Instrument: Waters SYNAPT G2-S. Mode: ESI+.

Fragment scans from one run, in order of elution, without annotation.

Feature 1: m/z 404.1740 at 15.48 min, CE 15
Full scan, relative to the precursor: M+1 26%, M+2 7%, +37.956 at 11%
175.086 100
251.106 81
284.085 72
130.064 46
127.033 40
146.060 32
190.033 30
157.075 29
103.055 29
360.192 24

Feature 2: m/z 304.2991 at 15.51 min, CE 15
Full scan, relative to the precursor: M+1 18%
212.238 100
304.299 75
267.000 28
170.078 19
250.967 18
222.932 17
206.994 14
213.243 13
166.927 12
178.968 12

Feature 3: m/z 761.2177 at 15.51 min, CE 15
281.050 100
282.052 63
343.017 47
221.086 43
342.017 40
283.045 35
283.052 32
207.033 30
761.221 27
147.066 27

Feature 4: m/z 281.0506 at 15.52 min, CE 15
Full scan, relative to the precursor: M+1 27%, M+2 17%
248.988 100
198.901 68
265.020 51
191.001 48
281.053 35
205.017 25
207.031 25
250.963 18
250.970 16
266.998 13

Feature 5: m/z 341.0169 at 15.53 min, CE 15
240.231 100
326.968 89
326.962 42
324.983 41
324.993 25
296.916 21
296.923 20
241.239 19
297.920 18
326.981 17

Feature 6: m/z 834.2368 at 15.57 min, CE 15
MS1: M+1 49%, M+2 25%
355.069 100
281.051 62
356.070 61
357.068 54
221.085 44
282.052 35
266.999 35
341.016 30
147.066 30
283.049 28

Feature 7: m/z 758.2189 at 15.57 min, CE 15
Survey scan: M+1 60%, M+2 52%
281.051 100
341.017 50
221.084 32
282.051 26
147.066 26
207.031 21
326.964 16
429.086 16
415.036 15
355.069 15

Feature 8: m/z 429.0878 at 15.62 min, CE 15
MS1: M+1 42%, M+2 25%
341.017 100
147.066 97
324.990 92
326.967 53
149.046 33
207.034 32
343.017 24
342.021 21
342.010 18
136.063 16

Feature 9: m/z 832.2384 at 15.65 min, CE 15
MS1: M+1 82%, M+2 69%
355.070 100
281.051 69
221.083 50
266.999 35
356.069 33
341.018 26
147.066 21
207.031 21
357.068 18
282.052 16

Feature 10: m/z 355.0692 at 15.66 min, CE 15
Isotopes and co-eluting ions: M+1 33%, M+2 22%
267.000 100
250.969 65
324.983 23
267.998 21
341.018 16
222.935 16
270.102 16
178.965 15
268.991 11
252.962 8

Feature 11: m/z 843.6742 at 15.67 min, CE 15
843.683 100
184.886 37
434.720 25
547.473 23
789.747 22
573.482 21
575.502 17
549.484 16
267.001 15
838.380 12

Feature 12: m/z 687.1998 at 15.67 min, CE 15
343.014 100
341.016 56
342.017 50
221.084 49
431.086 43
344.013 37
281.053 32
207.032 26
223.080 22
356.069 21
